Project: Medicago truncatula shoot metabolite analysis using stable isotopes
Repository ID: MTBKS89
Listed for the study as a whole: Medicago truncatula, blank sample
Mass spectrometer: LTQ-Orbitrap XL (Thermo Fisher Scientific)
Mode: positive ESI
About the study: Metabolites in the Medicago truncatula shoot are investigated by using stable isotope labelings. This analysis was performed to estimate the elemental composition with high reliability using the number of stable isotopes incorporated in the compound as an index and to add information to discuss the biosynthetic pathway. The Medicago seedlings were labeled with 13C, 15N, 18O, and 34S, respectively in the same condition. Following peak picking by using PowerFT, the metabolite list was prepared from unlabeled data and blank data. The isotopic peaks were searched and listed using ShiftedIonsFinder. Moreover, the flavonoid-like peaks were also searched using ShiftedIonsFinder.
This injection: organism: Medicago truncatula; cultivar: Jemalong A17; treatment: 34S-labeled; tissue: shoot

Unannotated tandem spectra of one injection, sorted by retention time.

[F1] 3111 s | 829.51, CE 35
[333.30,7];[519.36,100];[520.39,33];[551.34,63];[552.38,20];[731.53,7]

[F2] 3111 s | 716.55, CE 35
[554.49,26];[575.50,100]

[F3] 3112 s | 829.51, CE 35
[333.25,7];[453.29,4];[519.41,100];[520.38,23];[551.41,62];[552.38,15];[731.59,6];[771.52,4]

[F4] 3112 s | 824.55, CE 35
[494.60,11];[519.49,100];[547.55,60];[569.52,22];[657.40,25];[658.48,30];[659.64,10];[660.49,12];[682.61,23];[683.68,51]
[723.82,13];[761.33,10];[764.47,12];[777.60,10];[778.90,25];[781.57,18];[803.90,14];[806.14,33]

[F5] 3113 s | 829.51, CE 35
[333.29,7];[519.47,100];[520.42,27];[551.41,72];[552.48,20];[731.52,8];[771.53,4]

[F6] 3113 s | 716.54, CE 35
[554.55,21];[575.49,100]

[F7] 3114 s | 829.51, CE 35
[333.39,8];[519.38,100];[520.41,26];[551.42,70];[552.38,19];[731.57,8]

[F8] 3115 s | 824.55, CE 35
[519.50,100];[523.54,5];[547.43,29];[567.94,5];[569.41,24];[597.62,5];[657.72,19];[658.66,6];[680.84,6];[681.76,12]
[682.79,6];[683.78,17];[738.67,9];[765.02,5];[781.59,18];[803.75,7];[805.55,16];[806.51,13]

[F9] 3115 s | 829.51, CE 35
[333.35,8];[453.35,5];[493.44,5];[519.43,100];[520.42,26];[551.46,100];[552.41,26];[731.55,8];[771.59,5]

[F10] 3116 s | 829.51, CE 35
[333.32,6];[453.31,5];[519.38,94];[520.42,25];[551.39,100];[552.38,23];[731.56,10];[771.51,5];[809.61,7]

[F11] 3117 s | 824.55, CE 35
[303.41,6];[519.33,100];[547.46,57];[569.38,7];[657.73,21];[658.73,10];[659.67,16];[681.79,6];[683.12,14];[683.81,20]
[701.62,11];[736.07,7];[764.51,7];[778.21,9];[780.66,9];[781.68,17];[805.55,16];[806.68,26]

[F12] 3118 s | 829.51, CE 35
[333.28,6];[453.29,5];[519.41,76];[520.44,24];[551.36,100];[552.36,31];[731.59,7];[771.41,5]

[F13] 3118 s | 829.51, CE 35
[333.41,4];[453.36,5];[493.37,6];[519.43,68];[520.42,16];[549.42,5];[551.43,100];[552.39,26];[731.60,6];[771.62,6]
[809.53,8];[810.70,4]

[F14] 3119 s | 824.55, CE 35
[327.37,7];[519.33,100];[547.51,55];[569.00,11];[657.73,17];[658.75,14];[659.76,10];[680.71,11];[681.63,11];[682.60,11]
[683.78,26];[748.66,9];[764.71,10];[765.59,9];[781.51,9];[790.41,9];[805.83,27];[806.80,10]

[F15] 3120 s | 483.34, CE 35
[283.17,15];[295.31,5];[353.28,6];[395.18,5];[423.37,7];[425.30,5];[437.37,6];[438.43,4];[464.82,19];[465.63,100]

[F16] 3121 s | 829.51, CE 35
[453.33,6];[493.46,5];[519.39,56];[551.42,100];[731.52,7];[771.58,6];[810.62,5]

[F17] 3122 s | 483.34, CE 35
[283.19,7];[293.27,4];[395.29,6];[409.45,4];[437.36,5];[465.32,100];[466.33,11]

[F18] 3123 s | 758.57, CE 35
[425.31,32];[478.71,27];[479.53,43];[501.46,28];[513.15,23];[519.56,25];[595.46,21];[599.40,80];[600.36,21];[618.33,30]
[697.19,21];[698.75,44];[699.65,34];[713.54,44];[723.38,22];[739.57,100];[740.69,69];[741.73,48]

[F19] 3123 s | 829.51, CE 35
[453.33,7];[519.42,53];[520.44,5];[551.41,100];[731.51,10];[771.57,4];[810.55,6]

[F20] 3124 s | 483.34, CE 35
[283.29,13];[295.19,6];[423.50,8];[425.02,4];[437.24,11];[464.42,9];[465.37,100];[466.31,10]

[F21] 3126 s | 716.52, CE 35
[554.49,5];[575.51,100]

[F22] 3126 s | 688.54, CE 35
[508.63,6];[526.53,100];[641.73,6];[670.52,5]

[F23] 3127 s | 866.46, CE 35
[349.34,12];[352.48,10];[500.54,22];[537.42,26];[583.54,11];[585.55,32];[586.46,36];[673.94,10];[751.60,14];[752.51,22]
[780.49,100];[781.43,51];[805.49,10];[819.22,21];[820.41,44];[821.37,25];[847.96,31];[848.87,27]

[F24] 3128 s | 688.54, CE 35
[508.56,5];[526.45,100];[669.67,6];[670.56,4]

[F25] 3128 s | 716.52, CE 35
[575.51,100];[699.57,4]

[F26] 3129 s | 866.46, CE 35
[349.96,16];[537.17,19];[538.45,23];[585.34,16];[586.38,32];[587.47,33];[603.38,18];[686.70,21];[695.76,15];[751.74,21]
[780.45,100];[781.60,72];[819.65,20];[820.48,42];[821.52,41];[847.54,35];[848.53,47];[849.44,31]

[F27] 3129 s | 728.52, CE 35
[445.44,6];[587.45,15];[592.94,6];[599.53,93];[630.82,11];[640.74,10];[667.46,6];[668.64,7];[669.55,5];[670.46,6]
[683.06,8];[693.23,10];[704.60,6];[705.23,7];[707.51,7];[709.55,30];[710.58,42];[711.26,100]

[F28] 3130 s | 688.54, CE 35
[508.58,6];[526.42,100];[670.44,5]

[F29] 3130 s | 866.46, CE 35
[500.35,34];[537.29,18];[583.48,19];[585.47,59];[586.33,22];[609.30,18];[702.47,16];[750.76,16];[752.58,31];[753.42,22]
[780.41,100];[781.63,59];[805.70,17];[819.74,17];[820.53,47];[821.55,23];[847.67,40];[848.71,27]

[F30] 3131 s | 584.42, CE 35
[209.20,8];[221.18,27];[299.48,7];[325.28,10];[352.23,60];[376.46,9];[391.36,11];[438.44,30];[491.54,28];[492.51,57]
[503.92,9];[504.58,100];[528.51,7];[548.65,9];[565.52,20];[566.51,47];[567.41,25];[569.36,11]

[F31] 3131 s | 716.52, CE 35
[575.48,100];[698.76,4]

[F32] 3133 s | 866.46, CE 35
[500.45,60];[518.58,21];[538.27,28];[585.53,34];[586.50,43];[587.40,24];[686.78,25];[751.38,24];[752.42,41];[779.93,30]
[780.60,96];[781.65,83];[819.83,35];[820.56,100];[821.76,26];[822.77,28];[847.50,44];[849.80,25]

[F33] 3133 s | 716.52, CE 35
[575.48,100]

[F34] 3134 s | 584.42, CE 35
[221.17,23];[299.32,8];[311.29,6];[325.29,10];[352.49,35];[372.37,6];[378.42,6];[391.51,9];[412.49,7];[438.35,33]
[465.41,7];[491.48,23];[492.49,38];[504.52,100];[565.68,16];[566.71,37];[567.52,6];[569.52,12]

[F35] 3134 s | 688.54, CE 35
[526.39,100]

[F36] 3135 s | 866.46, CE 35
[500.44,16];[511.42,12];[585.43,27];[586.37,14];[587.60,15];[591.53,11];[639.54,12];[686.70,13];[722.62,12];[752.47,18]
[780.57,100];[781.63,45];[819.37,14];[820.60,34];[821.52,35];[847.63,38];[848.58,12];[849.60,14]

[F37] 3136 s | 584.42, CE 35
[221.20,22];[299.22,12];[325.32,11];[352.39,31];[371.31,6];[375.44,6];[376.45,6];[391.39,6];[412.45,6];[431.45,7]
[438.46,38];[491.48,23];[492.47,51];[504.42,100];[565.76,16];[566.52,27];[567.38,18];[569.33,6]

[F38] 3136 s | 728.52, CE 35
[466.39,5];[471.52,6];[512.31,6];[540.43,5];[587.40,15];[599.01,18];[599.72,51];[629.72,10];[630.75,10];[667.73,7]
[669.74,8];[670.47,6];[681.48,6];[682.68,7];[693.06,7];[709.60,21];[710.41,11];[711.13,100]

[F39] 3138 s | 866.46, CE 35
[500.40,20];[501.39,14];[513.31,16];[537.30,32];[538.30,18];[585.38,14];[586.38,38];[587.37,18];[639.66,18];[686.74,30]
[704.65,21];[752.34,33];[780.59,100];[781.59,58];[806.45,19];[820.26,55];[821.54,35];[847.72,42]

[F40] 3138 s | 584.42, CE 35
[221.20,15];[287.51,5];[299.35,8];[325.39,12];[352.39,35];[365.46,6];[372.41,6];[391.54,8];[412.36,6];[431.46,8]
[438.45,29];[491.62,29];[492.49,36];[504.42,100];[565.70,16];[566.55,35];[567.40,14];[569.44,8]

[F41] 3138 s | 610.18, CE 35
[221.12,5];[267.19,15];[281.20,10];[285.07,5];[355.14,100];[371.10,5];[549.43,17];[593.09,5]

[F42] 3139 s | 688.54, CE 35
[526.44,100]

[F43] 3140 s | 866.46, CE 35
[584.83,15];[585.75,20];[586.42,32];[609.65,17];[619.17,12];[635.58,13];[705.53,11];[751.56,14];[752.36,21];[780.36,100]
[781.58,56];[805.24,32];[806.61,18];[819.54,18];[820.63,25];[830.02,19];[847.61,34];[848.61,26]

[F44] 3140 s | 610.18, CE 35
[221.16,5];[267.20,17];[281.22,9];[285.00,5];[355.07,100];[371.01,6];[549.26,24]

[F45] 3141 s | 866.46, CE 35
[305.19,17];[493.34,20];[500.50,83];[501.56,100];[510.61,19];[529.58,18];[589.42,33];[641.66,20];[687.71,56];[704.63,18]
[705.74,68];[751.44,23];[781.59,59];[782.63,33];[807.59,20];[809.77,19];[821.76,45];[849.59,85]

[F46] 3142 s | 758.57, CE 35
[371.32,13];[387.53,14];[443.33,11];[461.32,17];[496.34,18];[502.17,31];[599.61,12];[600.58,14];[616.81,13];[665.38,12]
[670.40,12];[697.77,30];[699.49,20];[715.01,18];[721.36,11];[722.50,10];[739.68,100];[740.77,44]

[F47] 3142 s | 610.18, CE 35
[219.32,4];[221.16,5];[267.12,15];[281.10,9];[284.95,5];[355.10,100];[371.12,5];[549.43,20]

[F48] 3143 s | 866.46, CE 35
[475.37,14];[500.47,29];[585.38,17];[586.40,17];[638.75,17];[678.44,13];[681.47,12];[701.53,12];[705.84,24];[752.30,49]
[780.46,100];[781.64,53];[803.65,16];[819.29,31];[820.60,24];[821.62,23];[847.47,36];[848.87,25]

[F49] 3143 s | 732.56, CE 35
[552.40,6];[570.45,100];[713.57,6];[714.45,9]

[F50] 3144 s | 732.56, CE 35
[570.41,100];[621.56,5]

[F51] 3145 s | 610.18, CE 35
[221.15,4];[267.07,15];[281.13,9];[355.11,100];[371.07,5];[549.34,20];[593.01,5]

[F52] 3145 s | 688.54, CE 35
[508.51,5];[526.49,100];[669.61,5];[670.65,8]

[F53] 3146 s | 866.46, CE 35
[473.52,16];[500.54,15];[501.40,14];[563.07,11];[585.33,22];[587.18,11];[665.68,11];[686.86,12];[704.92,16];[752.46,24]
[780.55,100];[781.53,29];[805.59,12];[819.53,14];[820.41,24];[821.67,18];[847.65,48];[848.66,14]

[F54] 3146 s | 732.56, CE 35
[570.45,100]

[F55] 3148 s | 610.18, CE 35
[219.24,5];[221.12,5];[267.09,17];[281.15,9];[285.09,4];[355.13,100];[371.04,5];[548.54,4];[549.40,20]

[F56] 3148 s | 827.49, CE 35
[519.34,100];[520.35,4];[549.38,40]

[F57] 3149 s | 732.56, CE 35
[570.43,100]

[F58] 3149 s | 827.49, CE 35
[519.40,100];[520.51,4];[549.36,41]

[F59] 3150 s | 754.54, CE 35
[467.51,5];[482.32,6];[500.39,100];[501.47,14];[510.49,22];[528.48,14];[574.53,48];[575.56,12];[592.61,29];[593.71,7]
[736.58,28];[737.60,4]

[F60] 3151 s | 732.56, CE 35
[570.44,100]

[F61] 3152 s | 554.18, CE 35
[223.27,10];[287.12,12];[325.37,16];[326.73,8];[327.39,14];[355.24,12];[371.09,100];[403.10,15];[451.51,16];[491.52,17]
[493.29,11];[494.23,12];[495.54,21];[509.33,21];[518.89,16];[535.32,28];[536.50,88];[537.27,83]

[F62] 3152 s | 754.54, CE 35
[482.44,8];[500.43,100];[501.40,14];[510.45,23];[528.42,21];[574.57,51];[575.63,8];[592.60,31];[593.69,5];[736.05,7]
[736.69,27];[737.76,4]

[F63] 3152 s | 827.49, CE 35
[519.36,100];[549.38,50]

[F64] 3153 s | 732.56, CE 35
[570.44,100]

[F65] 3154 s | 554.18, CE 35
[321.21,15];[327.43,13];[349.10,14];[355.29,20];[370.97,98];[382.27,11];[405.49,14];[437.28,11];[465.46,16];[491.37,17]
[495.43,15];[507.62,15];[509.07,71];[518.35,14];[519.13,15];[535.37,63];[536.49,87];[537.40,100]

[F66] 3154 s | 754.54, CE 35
[305.35,5];[467.37,5];[482.42,4];[500.45,100];[501.49,10];[510.47,23];[528.40,16];[574.55,50];[575.65,9];[592.60,34]
[593.63,5];[735.51,4];[736.66,26];[737.76,6]

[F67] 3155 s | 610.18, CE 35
[267.09,17];[281.17,8];[355.09,100];[371.09,5];[549.39,11]

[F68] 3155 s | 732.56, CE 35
[570.42,100]

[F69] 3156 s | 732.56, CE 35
[552.55,4];[570.44,100];[571.59,8];[621.51,14]

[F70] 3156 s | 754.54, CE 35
[467.52,5];[482.55,5];[500.38,100];[501.48,13];[510.41,22];[528.52,16];[574.60,43];[575.63,7];[592.65,29];[593.65,9]
[736.62,36];[737.74,7]

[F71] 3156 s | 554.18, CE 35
[263.16,11];[325.38,14];[327.38,17];[335.37,14];[355.20,16];[371.03,74];[403.29,12];[491.54,11];[493.62,15];[495.34,11]
[496.39,23];[505.24,11];[509.31,40];[517.67,10];[518.82,19];[535.35,86];[536.59,100];[537.42,73]

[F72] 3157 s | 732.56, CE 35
[453.44,7];[477.48,6];[490.05,7];[521.86,7];[554.78,12];[570.49,25];[571.64,87];[572.57,82];[599.96,8];[621.52,78]
[622.57,100];[631.50,7];[673.91,12];[675.27,13];[689.49,24];[690.44,7];[715.63,10];[716.62,20]

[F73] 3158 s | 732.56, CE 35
[570.39,100]

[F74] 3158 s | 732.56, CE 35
[570.46,100];[571.56,8];[621.59,11]
